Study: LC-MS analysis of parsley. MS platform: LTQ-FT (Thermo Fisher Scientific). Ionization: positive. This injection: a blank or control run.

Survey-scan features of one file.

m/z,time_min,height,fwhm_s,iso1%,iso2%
564.8816,103.38,1.2e4,27,-,-
556.2765,103.38,1.0e4,49,-,-
482.7491,103.38,8.8e3,27,-,-
566.3171,103.38,8.8e3,41,-,-
253.0859,103.42,1.4e4,43,-,-
643.5121,103.42,1.3e4,41,-,-
696.5968,103.42,9.4e3,25,-,-
520.3117,103.42,7.4e3,74,-,-
701.5538,103.42,6.8e3,33,-,-
745.5395,103.45,1.3e4,98,-,-
310.3103,103.45,1.3e4,12,-,-
668.5995,103.45,1.2e4,18,-,-
614.3732,103.45,9.0e3,47,-,-
777.2318,103.45,7.6e3,35,-,-
897.6124,103.48,1.3e4,8,-,-
484.4004,103.48,9.0e3,51,-,-
628.1950,103.48,8.3e3,14,-,-
691.0768,103.52,1.3e4,31,-,-
632.4371,103.52,1.2e4,53,-,-
609.5309,103.52,1.2e4,62,-,-
558.5803,103.52,9.9e3,33,-,-
595.3442,103.52,8.8e3,12,-,-
397.4183,103.52,8.4e3,16,-,-
653.5363,103.52,8.3e3,23,-,-
552.3374,103.52,6.6e3,25,-,-
504.3170,103.52,6.5e3,18,-,-
592.3335,103.55,6.3e3,16,-,-
198.1852,103.55,5.3e3,14,-,-
368.5888,103.59,1.5e4,25,-,-
460.7327,103.59,1.5e4,23,-,-
862.6483,103.59,1.4e4,27,-,-
869.5606,103.59,1.1e4,14,-,-
750.9884,103.59,1.0e4,25,-,-
378.2978,103.59,9.6e3,33,-,-
395.4517,103.59,7.0e3,24,-,-
642.4940,103.59,5.4e3,20,-,-
702.2142,103.62,1.5e4,14,-,-
422.3840,103.62,1.2e4,35,-,-
876.6623,103.62,1.1e4,20,-,-
434.2754,103.62,7.1e3,20,-,-
658.5260,103.62,5.4e3,12,-,-
545.4032,103.65,1.5e4,10,-,-
480.1709,103.65,1.3e4,302,-,-
517.5934,103.65,1.2e4,302,-,-
408.3682,103.65,1.2e4,25,-,-
425.2935,103.65,1.2e4,12,-,-
576.4096,103.65,1.1e4,14,-,-
609.3602,103.65,8.6e3,23,-,-
568.4782,103.65,8.6e3,37,-,-
521.2188,103.65,7.7e3,23,-,-
492.2809,103.65,7.0e3,18,-,-
328.2844,103.65,6.9e3,14,-,-
536.3072,103.65,6.2e3,39,-,-
656.5313,103.65,6.0e3,16,-,-
618.3835,103.65,4.5e3,35,-,-
668.5998,103.69,1.3e4,29,-,-
508.3115,103.69,8.7e3,54,-,-
584.4891,103.69,6.1e3,27,-,-
570.2917,103.72,1.0e4,31,-,-
642.5153,103.72,7.6e3,18,-,-
482.2959,103.72,6.4e3,31,-,-
1269.1652,103.72,5.6e3,12,-,-
628.5137,103.72,5.4e3,10,-,-
448.2598,103.76,1.3e4,143,-,-
825.5350,103.76,1.2e4,14,-,-
450.7883,103.76,1.2e4,47,-,-
464.2851,103.76,9.4e3,91,-,-
379.3319,103.79,1.1e4,14,-,-
358.3679,103.79,1.1e4,20,-,-
538.3219,103.79,8.2e3,35,-,-
998.2896,103.79,8.2e3,18,-,-
864.8012,103.79,6.7e3,10,-,-
746.5596,103.79,6.4e3,14,-,-
818.6206,103.83,1.6e4,20,-,-
790.4961,103.83,1.4e4,40,-,-
542.3169,103.83,8.9e3,23,-,-
633.4552,103.83,7.9e3,27,-,-
610.3447,103.83,6.0e3,25,-,-
565.6097,103.86,1.0e4,27,-,-
810.5616,103.86,9.2e3,12,-,-
480.2794,103.86,8.7e3,33,-,-
506.3334,103.86,7.5e3,35,-,-
522.3276,103.86,7.4e3,35,-,-
689.4966,103.89,1.3e4,10,-,-
781.5058,103.93,1.3e4,12,-,-
794.5662,103.93,7.3e3,10,-,-
644.5081,103.93,7.0e3,54,-,-
522.2915,103.93,6.0e3,25,-,-
382.3317,103.96,1.5e4,8,-,-
774.5952,103.96,1.4e4,25,-,-
352.3211,103.96,8.4e3,14,-,-
628.5142,103.96,5.3e3,17,-,-
660.4688,103.96,4.3e3,14,-,-
368.6060,103.99,1.3e4,31,-,-
816.5835,103.99,9.2e3,23,-,-
554.3172,103.99,5.8e3,16,-,-
744.5803,104.03,1.2e4,20,-,-
585.4708,104.03,1.1e4,42,-,-
816.6413,104.03,9.4e3,21,-,-
220.2558,104.03,8.2e3,46,-,-
600.4836,104.03,7.4e3,18,-,-
604.3708,104.03,5.4e3,14,-,-
737.4813,104.06,1.6e4,10,-,-
730.5681,104.06,1.5e4,18,-,-
564.8819,104.06,1.5e4,94,-,-
1118.8683,104.06,1.3e4,140,-,-
1095.6105,104.06,1.2e4,27,-,-
866.4619,104.06,1.0e4,22,-,-
850.7884,104.06,8.4e3,17,-,-
562.3591,104.06,8.4e3,24,-,-
694.4588,104.06,7.2e3,30,-,-
694.4964,104.10,1.6e4,70,-,-
449.9420,104.10,9.2e3,23,-,-
358.3676,104.10,8.8e3,34,-,-
709.5153,104.10,8.0e3,28,-,-
548.3067,104.10,6.5e3,10,-,-
460.7647,104.13,1.6e4,8,-,-
425.3213,104.13,1.5e4,14,-,-
327.6369,104.13,8.4e3,19,-,-
791.4991,104.13,7.6e3,31,-,-
550.3228,104.13,7.3e3,33,-,-
484.4000,104.13,6.6e3,21,-,-
566.3188,104.13,5.5e3,14,-,-
1010.4527,104.17,1.6e4,8,-,-
693.4529,104.17,1.3e4,12,-,-
654.5751,104.17,7.1e3,25,-,-
570.2916,104.17,6.7e3,26,-,-
464.2848,104.17,5.8e3,10,-,-
420.2598,104.17,5.0e3,12,-,-
818.5269,104.20,1.4e4,21,-,-
804.5110,104.20,1.3e4,30,46,-
460.7747,104.20,1.3e4,19,-,-
502.6697,104.20,1.1e4,29,-,-
540.4466,104.20,8.7e3,14,-,-
1163.9140,104.20,7.4e3,10,-,-
614.3877,104.20,7.4e3,36,-,-
822.7921,104.20,6.2e3,22,-,-
452.3947,104.23,1.5e4,15,-,-
960.9602,104.23,1.5e4,302,-,-
686.5412,104.23,1.4e4,23,-,-
609.5319,104.23,1.1e4,47,-,-
527.0725,104.23,9.3e3,52,-,-
693.4565,104.27,1.5e4,13,-,-
564.2771,104.27,1.1e4,41,-,-
282.2789,104.27,1.1e4,11,-,-
714.5147,104.27,7.3e3,11,-,-
327.6511,104.30,1.3e4,19,-,-
700.5576,104.30,1.1e4,21,-,-
878.2842,104.30,9.2e3,43,-,-
620.3649,104.30,8.8e3,19,-,-
618.4211,104.30,8.7e3,20,-,-
666.4278,104.30,8.0e3,32,-,-
552.3377,104.30,7.1e3,17,-,-
520.2135,104.33,1.6e4,300,-,-
566.3530,104.33,5.7e3,13,-,-
1122.1796,104.36,1.2e4,23,-,-
878.8177,104.36,8.3e3,21,-,-
700.5717,104.36,7.5e3,21,-,-
639.5569,104.36,7.2e3,27,-,-
850.2173,104.36,5.2e3,26,-,-
422.3842,104.39,1.1e4,30,-,-
408.3684,104.39,7.0e3,19,-,-
592.3329,104.39,6.1e3,20,-,-
590.3895,104.39,6.0e3,16,-,-
1100.9156,104.39,5.3e3,11,-,-
672.5433,104.39,4.6e3,9,-,-
663.4544,104.42,1.5e4,24,-,-
750.9884,104.42,1.2e4,55,-,-
963.5341,104.42,1.2e4,89,-,-
628.5156,104.42,8.4e3,16,-,-
568.5337,104.42,7.3e3,29,-,-
536.3060,104.42,6.8e3,16,-,-
876.6616,104.42,5.8e3,23,-,-
394.9198,104.45,1.4e4,18,-,-
492.3170,104.45,9.4e3,25,-,-
686.5576,104.45,9.4e3,21,-,-
790.5898,104.45,9.3e3,34,-,-
656.5310,104.45,8.4e3,27,-,-
792.4446,104.45,6.1e3,15,-,-
612.4829,104.49,6.8e3,20,-,-
702.5511,104.49,6.0e3,16,-,-
1117.9433,104.52,1.5e4,34,-,-
641.5727,104.52,1.2e4,43,-,-
1222.3469,104.52,7.4e3,34,-,-
253.0859,104.56,1.3e4,36,-,-
282.2790,104.56,1.2e4,18,-,-
605.4027,104.56,1.2e4,14,-,-
612.5054,104.56,1.2e4,19,-,-
451.0707,104.56,1.2e4,304,-,-
521.2186,104.56,8.7e3,30,-,-
522.2904,104.56,8.3e3,16,-,-
834.6168,104.59,9.0e3,36,-,-
594.3475,104.59,8.2e3,30,-,-
425.2945,104.59,7.3e3,10,-,-
450.2692,104.59,6.8e3,22,-,-
680.4812,104.62,1.3e4,26,-,-
866.2649,104.62,1.3e4,39,63,-
670.7110,104.62,1.0e4,68,-,-
538.3226,104.62,8.1e3,30,-,-
622.3423,104.62,6.0e3,22,-,-
808.7733,104.62,5.4e3,26,-,-
253.0859,104.66,1.3e4,15,-,-
459.2662,104.66,1.3e4,12,-,-
527.4286,104.66,1.3e4,28,-,-
504.3239,104.66,1.1e4,10,-,-
747.8656,104.66,1.1e4,30,-,-
698.5573,104.66,1.0e4,22,-,-
854.2493,104.66,8.3e3,35,-,-
520.3115,104.66,7.1e3,47,-,-
554.4634,104.69,1.5e4,20,-,-
726.5520,104.69,1.5e4,18,-,-
369.2973,104.69,1.2e4,20,-,-
490.3081,104.69,8.5e3,8,-,-
522.3277,104.69,8.4e3,12,-,-
508.3120,104.69,8.0e3,24,-,-
220.2579,104.69,7.5e3,34,-,-
709.5143,104.69,7.4e3,32,-,-
763.5185,104.69,6.1e3,22,-,-
484.3997,104.69,6.0e3,12,-,-
804.6055,104.73,1.2e4,22,-,-
310.3107,104.73,5.8e3,18,-,-
880.2828,104.73,5.2e3,13,-,-
482.4250,104.76,1.5e4,30,-,-
425.3279,104.76,1.4e4,24,-,-
448.5394,104.76,1.1e4,167,-,-
1122.1632,104.76,1.0e4,22,-,-
752.5604,104.76,9.6e3,11,-,-
249.2060,104.76,9.5e3,57,-,-
1105.8708,104.76,7.3e3,53,-,-
667.5132,104.76,6.5e3,14,-,-
517.3456,104.79,1.4e4,49,-,-
558.5822,104.79,9.2e3,15,-,-
963.5343,104.79,9.2e3,30,-,-
568.3324,104.79,8.8e3,13,-,-
621.4339,104.79,7.3e3,66,-,-
695.5001,104.79,6.3e3,19,-,-
661.4860,104.79,6.2e3,17,-,-
358.3680,104.82,1.2e4,38,-,-
516.7261,104.82,1.0e4,48,-,-
524.3069,104.82,9.1e3,30,-,-
395.8874,104.82,9.0e3,14,-,-
490.3010,104.82,8.7e3,19,-,-
510.2909,104.82,7.7e3,15,-,-
482.2961,104.82,7.2e3,12,-,-
876.6583,104.82,6.9e3,15,-,-
922.8484,104.82,6.0e3,28,-,-
552.9563,104.85,1.4e4,14,-,-
479.3946,104.85,1.1e4,11,-,-
809.4674,104.85,1.1e4,24,-,-
818.6207,104.85,9.4e3,26,-,-
494.2962,104.85,9.3e3,24,-,-
666.6216,104.85,4.9e3,9,-,-
694.4971,104.88,1.4e4,8,-,-
524.4521,104.88,1.3e4,15,-,-
450.2240,104.88,1.1e4,169,-,-
520.9670,104.88,1.1e4,88,-,-
483.1809,104.88,8.6e3,15,-,-
368.6226,104.88,7.9e3,20,-,-
681.4842,104.88,7.2e3,22,-,-
598.3437,104.88,6.6e3,13,-,-
559.4173,104.88,6.1e3,7,-,-
925.2724,104.88,5.3e3,18,-,-
1073.3122,104.88,4.9e3,16,-,-
746.5053,104.91,9.9e3,10,-,-
518.3336,104.91,5.1e3,17,-,-
995.5563,104.95,1.5e4,15,-,-
460.7723,104.95,1.5e4,16,-,-
844.0869,104.95,1.1e4,90,-,-
253.0860,104.95,1.1e4,10,-,-
448.2604,104.95,9.7e3,30,-,-
872.6497,104.95,7.3e3,8,-,-
1163.9123,104.95,6.3e3,8,-,-
652.3911,104.95,5.1e3,10,-,-
420.2595,104.95,4.9e3,8,-,-
368.6031,104.98,5.4e3,14,-,-
614.2901,104.98,4.8e3,26,-,-
614.3484,105.09,9.8e3,8,-,-
789.8261,105.12,1.6e4,12,-,-
394.9203,105.12,1.0e4,12,-,-
484.4003,105.12,5.4e3,10,-,-
789.8391,105.15,1.3e4,17,-,-
394.9273,105.15,1.0e4,14,-,-
230.9872,105.15,9.4e3,8,-,-
368.5985,105.15,8.5e3,20,-,-
425.3048,105.15,6.8e3,20,-,-
552.8818,105.19,1.5e4,12,-,-
189.9617,105.19,6.8e3,13,-,-
253.0858,105.19,4.4e3,20,-,-
691.1178,105.22,8.3e3,19,-,-
502.6269,105.25,6.9e3,10,-,-
394.9230,105.25,5.2e3,8,-,-
552.9111,105.29,7.3e3,14,-,-
789.8538,105.29,5.8e3,9,-,-
